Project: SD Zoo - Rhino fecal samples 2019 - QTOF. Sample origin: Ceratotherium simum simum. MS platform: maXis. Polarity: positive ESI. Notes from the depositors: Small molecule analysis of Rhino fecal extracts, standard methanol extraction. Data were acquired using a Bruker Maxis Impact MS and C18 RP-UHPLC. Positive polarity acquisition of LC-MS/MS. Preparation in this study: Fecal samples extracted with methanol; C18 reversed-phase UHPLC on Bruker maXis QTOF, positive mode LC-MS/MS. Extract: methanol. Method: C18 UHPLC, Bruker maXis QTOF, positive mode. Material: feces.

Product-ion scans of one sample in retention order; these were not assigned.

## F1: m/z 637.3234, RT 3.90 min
peaks = [(343.1660, 371), (344.1739, 1000), (345.1779, 246), (469.2583, 185), (470.2618, 61), (512.2402, 127), (513.2412, 38), (637.3234, 352)]

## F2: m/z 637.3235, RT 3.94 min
peaks = [(271.1455, 38), (305.1483, 30), (333.0630, 55), (343.1665, 479), (344.1740, 1000), (345.1779, 236), (468.2519, 36), (469.2558, 176), (470.2614, 56), (512.2404, 113), (513.2401, 37), (637.3235, 372)]

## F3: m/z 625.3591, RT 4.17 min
peaks = [(301.1565, 70), (329.1521, 44), (343.1669, 76), (344.1733, 178), (345.1776, 43), (468.2499, 478), (469.2540, 169), (477.9901, 55), (540.0069, 120), (558.0183, 43), (593.3332, 364), (594.3367, 136), (622.0289, 1000), (623.0318, 211)]

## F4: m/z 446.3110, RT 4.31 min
peaks = [(101.0604, 136), (107.0492, 126), (110.0708, 111), (121.0989, 61), (133.0662, 107), (136.0634, 50), (142.0856, 382), (145.0661, 88), (160.0969, 1000), (161.0991, 99), (260.1852, 286), (293.2099, 83), (428.3033, 75), (446.3054, 145)]

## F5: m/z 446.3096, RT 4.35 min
peaks = [(101.0595, 63), (110.0711, 58), (119.0881, 53), (142.0866, 296), (159.1190, 70), (160.0970, 1000), (161.0999, 98), (173.1160, 59), (242.1772, 62), (260.1886, 76), (314.1946, 74), (332.2055, 146), (402.2749, 77), (444.2738, 67)]

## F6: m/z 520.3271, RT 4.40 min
peaks = [(110.0701, 21), (114.0921, 20), (133.0630, 20), (133.0985, 27), (157.0993, 20), (199.1774, 37), (377.2246, 28), (402.2691, 26), (420.2735, 34), (467.4010, 21), (517.3193, 56), (518.2502, 21), (518.3135, 34), (520.3278, 1000)]

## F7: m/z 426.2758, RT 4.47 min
peaks = [(107.0843, 43), (118.0877, 37), (122.0991, 47), (126.0904, 55), (144.1019, 67), (227.1522, 41), (228.1636, 37), (272.1544, 67), (300.1821, 112), (301.1918, 1000), (302.1950, 174), (312.2177, 54), (352.2514, 39), (426.2738, 399)]

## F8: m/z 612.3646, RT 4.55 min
peaks = [(180.1033, 33), (308.1876, 33), (484.2801, 31), (485.2841, 32), (486.2740, 31), (487.2816, 1000), (488.2836, 330), (489.2962, 54), (610.3582, 41), (612.3637, 852)]

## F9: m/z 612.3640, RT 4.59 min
peaks = [(137.0609, 58), (180.1047, 348), (181.1044, 82), (207.0700, 62), (327.1424, 75), (484.2739, 103), (485.2854, 59), (486.2568, 71), (487.2816, 1000), (488.2854, 171), (489.2974, 82), (609.3568, 69), (610.3897, 78), (612.3635, 795)]

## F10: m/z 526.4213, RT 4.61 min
peaks = [(114.0911, 116), (140.1451, 50), (199.1812, 131), (200.1808, 27), (209.0823, 24), (216.2064, 36), (315.0476, 21), (331.0822, 124), (332.0907, 21), (467.3820, 89), (468.3817, 105), (469.3886, 26), (524.4012, 23), (526.4209, 1000)]

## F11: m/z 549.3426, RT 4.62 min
peaks = [(299.1759, 449), (300.1836, 1000), (301.1874, 212), (302.1871, 31), (424.2616, 122), (425.2668, 239), (426.2700, 69), (549.3426, 346)]

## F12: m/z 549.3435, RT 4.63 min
peaks = [(299.1763, 469), (300.1833, 1000), (301.1868, 228), (424.2592, 104), (425.2676, 191), (426.2708, 65), (549.3447, 287)]

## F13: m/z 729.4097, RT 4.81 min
peaks = [(269.1067, 138), (270.1097, 54), (287.1169, 198), (305.1293, 516), (306.1277, 70), (307.1253, 37), (323.1389, 49), (367.1719, 31), (499.2580, 1000), (500.2610, 359), (501.2587, 97), (517.2693, 62), (727.4188, 31)]

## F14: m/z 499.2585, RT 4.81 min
peaks = [(251.0948, 92), (257.1135, 63), (269.1063, 215), (270.1090, 48), (283.1160, 51), (287.1161, 630), (288.1217, 98), (305.1281, 1000), (306.1318, 109), (323.1397, 143), (368.2585, 50), (386.2684, 85), (404.2792, 105), (499.2590, 169)]

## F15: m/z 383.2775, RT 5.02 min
peaks = [(119.0845, 60), (143.0844, 46), (147.1162, 47), (153.0988, 61), (161.0977, 51), (179.1416, 50), (195.1024, 78), (196.1375, 48), (233.1812, 53), (381.1846, 59), (381.2589, 155), (383.2764, 1000)]

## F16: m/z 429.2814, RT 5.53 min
peaks = [(83.0499, 21), (121.0990, 26), (133.0661, 357), (133.1011, 29), (135.1190, 25), (151.0813, 26), (159.1141, 35), (197.1350, 28), (357.2774, 21), (387.1941, 21), (387.2418, 81), (388.2437, 29), (427.2163, 27), (429.2809, 1000)]

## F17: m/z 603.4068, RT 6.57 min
peaks = [(121.0989, 25), (147.1163, 33), (189.0897, 22), (189.1626, 21), (193.0867, 25), (197.0733, 23), (237.1126, 21), (603.4069, 1000)]

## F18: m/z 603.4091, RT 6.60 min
peaks = [(123.0418, 64), (147.1151, 46), (157.1000, 51), (181.0849, 71), (193.0855, 41), (513.3305, 41), (603.4053, 1000)]

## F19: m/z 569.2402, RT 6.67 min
peaks = [(211.0929, 50), (237.1102, 53), (251.0857, 51), (295.1496, 54), (311.1469, 50), (323.1497, 101), (478.2659, 59), (495.2768, 55), (510.2247, 69), (523.2701, 207), (524.2644, 80), (567.2567, 165), (567.3173, 59), (569.2396, 1000)]

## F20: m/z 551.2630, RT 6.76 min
peaks = [(99.0448, 616), (123.0428, 846), (149.1329, 616), (159.1189, 831), (209.0784, 1000), (217.0796, 593), (319.2054, 808), (405.2149, 623), (479.2432, 877), (492.2254, 816), (507.2371, 600), (533.2476, 646), (549.3098, 785), (549.3693, 916)]

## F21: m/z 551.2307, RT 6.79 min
peaks = [(123.0398, 24), (137.0565, 19), (283.1174, 19), (351.1808, 30), (479.2460, 37), (480.2466, 20), (492.2147, 34), (493.2104, 20), (507.2484, 21), (508.2086, 22), (508.2459, 21), (523.2285, 38), (549.3348, 25), (551.2285, 1000)]

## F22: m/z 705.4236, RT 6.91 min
peaks = [(121.0648, 50), (124.0807, 42), (165.0927, 54), (177.1124, 39), (309.1288, 38), (353.1640, 41), (381.1895, 35), (407.1962, 41), (661.8938, 64), (662.4129, 35), (702.4261, 39), (703.0372, 38), (703.3374, 42), (705.4212, 1000)]

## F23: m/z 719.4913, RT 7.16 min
peaks = [(121.0641, 23), (137.0600, 28), (209.0823, 19), (237.1083, 19), (321.2421, 26), (341.1568, 24), (343.2237, 84), (344.2196, 20), (353.1601, 20), (437.2174, 30), (659.4553, 28), (717.4772, 19), (717.9483, 27), (719.4910, 1000)]

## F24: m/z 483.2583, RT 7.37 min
peaks = [(123.0406, 91), (123.0813, 51), (179.1019, 61), (181.0831, 63), (193.0866, 51), (195.0987, 80), (209.0792, 73), (237.1084, 119), (353.1940, 56), (481.3238, 128), (481.3650, 1000), (483.2538, 69)]

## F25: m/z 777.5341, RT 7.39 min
peaks = [(137.0595, 45), (351.1814, 26), (383.1871, 25), (467.2467, 34), (775.4543, 25), (777.5334, 1000)]

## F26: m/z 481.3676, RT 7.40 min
peaks = [(95.0839, 40), (113.0607, 48), (179.0698, 58), (223.0945, 73), (235.1342, 46), (237.1119, 56), (252.1286, 44), (307.1524, 42), (343.2266, 56), (481.3617, 1000)]

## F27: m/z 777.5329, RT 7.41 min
peaks = [(237.1133, 29), (252.1060, 27), (323.1425, 33), (355.2153, 23), (774.5030, 23), (775.4296, 24), (777.5317, 1000)]

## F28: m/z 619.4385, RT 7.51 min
peaks = [(289.9420, 74), (329.9576, 56), (331.9520, 115), (351.9593, 60), (353.9563, 81), (393.9705, 163), (413.9819, 166), (415.9738, 113), (455.9886, 224), (475.9922, 204), (477.9844, 420), (540.0060, 1000), (558.0175, 428), (619.4377, 695)]

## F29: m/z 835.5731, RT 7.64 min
peaks = [(123.0478, 46), (835.5745, 1000)]

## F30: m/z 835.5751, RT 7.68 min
peaks = [(109.0630, 22), (237.1188, 21), (832.5868, 22), (835.5751, 1000)]

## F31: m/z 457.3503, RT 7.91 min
peaks = [(123.0408, 69), (193.0838, 63), (209.0827, 70), (237.1140, 79), (267.1159, 34), (295.1512, 57), (457.3500, 1000)]

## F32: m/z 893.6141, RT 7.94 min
peaks = [(137.0594, 44), (369.1975, 50), (893.6186, 1000)]

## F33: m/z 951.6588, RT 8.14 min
peaks = [(255.1232, 49), (631.3179, 43), (951.6583, 1000)]

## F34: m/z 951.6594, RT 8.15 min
peaks = [(181.1586, 42), (951.6622, 1000)]

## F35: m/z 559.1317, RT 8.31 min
peaks = [(123.0417, 107), (137.0992, 44), (179.1093, 42), (181.0826, 117), (197.0791, 51), (209.0801, 61), (225.0480, 47), (237.1128, 68), (238.1116, 44), (267.1204, 44), (279.1237, 44), (295.1494, 94), (557.3084, 50), (559.1298, 1000)]

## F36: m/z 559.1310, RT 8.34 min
peaks = [(90.9759, 65), (123.0406, 161), (181.0855, 81), (197.0797, 65), (223.0970, 61), (235.0997, 68), (237.1137, 90), (251.1260, 65), (257.0774, 60), (269.1424, 63), (311.1456, 62), (353.1950, 65), (557.2560, 76), (559.1317, 1000)]

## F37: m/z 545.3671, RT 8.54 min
peaks = [(99.0482, 56), (121.0632, 83), (123.0426, 73), (179.1072, 109), (195.0965, 74), (209.0784, 70), (237.1104, 68), (255.1233, 89), (267.1127, 56), (271.1139, 60), (323.1501, 54), (357.1521, 76), (543.3956, 112), (545.3629, 1000)]

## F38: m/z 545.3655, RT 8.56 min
peaks = [(123.0431, 137), (153.0562, 50), (181.0842, 76), (183.0634, 49), (197.0795, 58), (209.0826, 52), (211.1007, 97), (223.0586, 50), (237.1096, 55), (253.1438, 81), (271.1179, 52), (543.3762, 72), (545.3655, 1000)]

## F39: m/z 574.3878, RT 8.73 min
peaks = [(123.0425, 67), (163.0705, 53), (177.0859, 59), (181.0831, 70), (195.1012, 64), (197.0801, 60), (235.1352, 63), (238.1122, 43), (255.1204, 59), (271.1130, 44), (295.1585, 49), (309.1738, 49), (311.1478, 43), (574.3875, 1000)]

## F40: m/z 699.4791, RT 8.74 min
peaks = [(123.0401, 93), (193.0812, 73), (195.0962, 69), (197.0754, 69), (207.1012, 64), (223.1008, 74), (237.1143, 67), (253.1153, 64), (255.1229, 90), (267.1155, 66), (295.1164, 57), (311.1441, 71), (337.1614, 75), (699.4803, 1000)]

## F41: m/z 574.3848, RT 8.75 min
peaks = [(123.0415, 42), (137.0581, 106), (181.0811, 76), (197.0744, 52), (221.1184, 39), (237.1044, 45), (253.1078, 40), (255.1271, 32), (279.1160, 38), (291.1608, 34), (311.1493, 33), (513.2722, 38), (553.3577, 58), (574.3852, 1000)]

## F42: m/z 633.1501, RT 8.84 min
peaks = [(123.0404, 137), (139.0700, 42), (181.0837, 79), (193.0849, 45), (195.0987, 61), (197.0796, 49), (237.1102, 87), (269.1333, 42), (345.1486, 47), (355.0635, 42), (357.0689, 56), (589.3242, 43), (631.4758, 80), (633.1499, 1000)]

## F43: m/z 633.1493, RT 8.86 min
peaks = [(123.0418, 101), (191.0663, 44), (195.0988, 84), (197.0789, 40), (209.0782, 38), (239.0856, 36), (251.1288, 50), (293.1748, 40), (295.1555, 53), (301.0627, 61), (311.1452, 45), (323.1483, 34), (631.4398, 37), (633.1480, 1000)]

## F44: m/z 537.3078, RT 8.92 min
peaks = [(123.0424, 72), (179.0671, 58), (179.1060, 45), (181.0814, 49), (184.8881, 44), (193.0877, 43), (195.1018, 65), (223.0906, 57), (237.1077, 130), (251.1239, 44), (282.2823, 74), (283.1159, 44), (535.2765, 181), (537.3085, 1000)]

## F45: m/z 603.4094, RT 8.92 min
peaks = [(123.0418, 84), (137.0567, 69), (139.0750, 33), (163.0736, 47), (181.0882, 57), (195.1031, 39), (197.0801, 39), (249.1102, 37), (311.1494, 39), (529.4084, 34), (601.2878, 61), (601.3978, 37), (601.4753, 43), (603.4096, 1000)]

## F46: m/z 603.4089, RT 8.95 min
peaks = [(123.0429, 140), (137.0610, 46), (181.0842, 46), (197.0780, 63), (209.0831, 43), (211.0919, 46), (219.0254, 41), (223.0948, 63), (267.0841, 44), (291.1607, 41), (601.3960, 44), (601.4544, 54), (601.4869, 70), (603.4095, 1000)]

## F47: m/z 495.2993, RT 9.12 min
peaks = [(123.0424, 145), (137.0569, 54), (181.0812, 46), (195.1001, 63), (223.0946, 51), (235.1294, 53), (237.1099, 88), (251.1332, 49), (267.1240, 74), (295.1394, 54), (311.1483, 45), (367.1740, 50), (493.2767, 45), (495.3004, 1000)]

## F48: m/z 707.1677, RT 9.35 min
peaks = [(123.0419, 40), (137.0557, 40), (151.0725, 27), (181.0837, 41), (197.0744, 33), (223.0948, 30), (237.1127, 29), (295.1505, 47), (329.1582, 32), (351.1800, 39), (357.0684, 43), (367.1636, 35), (704.4041, 31), (707.1694, 1000)]

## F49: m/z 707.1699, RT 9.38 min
peaks = [(137.0559, 17), (197.0775, 21), (216.9220, 19), (221.1135, 16), (223.0700, 19), (277.1014, 15), (285.0156, 28), (355.0755, 25), (357.0668, 42), (360.0244, 16), (367.1706, 20), (432.0909, 17), (705.3821, 16), (707.1689, 1000)]

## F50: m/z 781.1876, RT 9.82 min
peaks = [(123.0406, 22), (181.0827, 25), (197.0767, 20), (223.0661, 28), (237.1142, 22), (299.0634, 22), (311.1503, 22), (353.1919, 20), (355.0698, 26), (356.0730, 24), (357.0682, 32), (360.0286, 29), (439.2149, 26), (781.1882, 1000)]

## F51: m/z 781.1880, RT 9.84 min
peaks = [(123.0409, 39), (137.0561, 54), (181.0806, 33), (195.1019, 56), (197.0804, 40), (223.0938, 46), (237.1087, 49), (285.0131, 52), (291.1202, 35), (295.1553, 33), (311.1436, 39), (356.0776, 47), (423.1980, 40), (781.1871, 1000)]

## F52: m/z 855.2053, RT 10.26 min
peaks = [(123.0419, 94), (137.0574, 82), (197.0819, 70), (209.0761, 60), (251.1274, 61), (311.1460, 56), (355.0776, 93), (356.0645, 84), (357.0663, 96), (359.0325, 57), (360.0331, 72), (371.0965, 59), (439.2288, 59), (855.2071, 1000)]

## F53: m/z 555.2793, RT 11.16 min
peaks = [(123.0424, 1000), (137.0582, 397), (179.0701, 387), (181.0836, 514), (193.0859, 434), (195.0990, 461), (209.0792, 370), (235.1297, 487), (237.1107, 570), (267.1199, 297), (295.1547, 626), (311.1475, 497), (552.6344, 294), (553.2704, 389)]

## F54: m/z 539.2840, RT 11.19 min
peaks = [(123.0436, 64), (137.0567, 59), (179.0692, 81), (181.0848, 108), (195.0985, 63), (237.1114, 145), (251.1287, 71), (281.2962, 206), (282.2812, 1000), (283.2834, 172), (295.1549, 77), (299.3057, 163), (309.1689, 80), (537.2744, 65)]

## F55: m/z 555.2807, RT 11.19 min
peaks = [(123.0427, 1000), (137.0571, 349), (181.0839, 531), (193.0856, 407), (195.1024, 454), (197.0811, 512), (209.0787, 505), (235.1302, 481), (237.1109, 810), (251.1258, 586), (253.1082, 354), (295.1537, 455), (552.6414, 399), (553.3022, 657)]

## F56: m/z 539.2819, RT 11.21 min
peaks = [(123.0428, 80), (181.0839, 107), (193.0855, 62), (195.1012, 55), (209.0790, 65), (235.1316, 78), (237.1101, 124), (251.1267, 56), (281.2956, 163), (282.2802, 1000), (283.2838, 213), (295.1522, 92), (299.3063, 197), (537.2587, 64)]

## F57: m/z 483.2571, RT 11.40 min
peaks = [(123.0424, 795), (179.0692, 435), (181.0830, 375), (193.0838, 277), (195.0987, 318), (197.0768, 301), (209.0790, 360), (235.1319, 367), (237.1103, 1000), (251.1256, 334), (293.1391, 341), (295.1527, 681), (481.2680, 291), (483.2578, 355)]

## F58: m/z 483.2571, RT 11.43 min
peaks = [(123.0421, 449), (179.0705, 398), (181.0826, 336), (193.0830, 312), (195.0990, 343), (209.0787, 209), (221.1135, 262), (235.1293, 260), (237.1106, 1000), (251.1258, 303), (295.1517, 479), (481.2415, 239), (481.2759, 293), (483.2587, 267)]

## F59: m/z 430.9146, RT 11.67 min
peaks = [(90.9764, 342), (158.9651, 1000), (179.0674, 87), (181.0822, 100), (195.1019, 80), (205.0872, 90), (209.0828, 126), (223.0954, 178), (226.9534, 457), (295.1150, 148), (363.1784, 89), (373.2024, 188), (429.1910, 136), (429.3148, 246)]
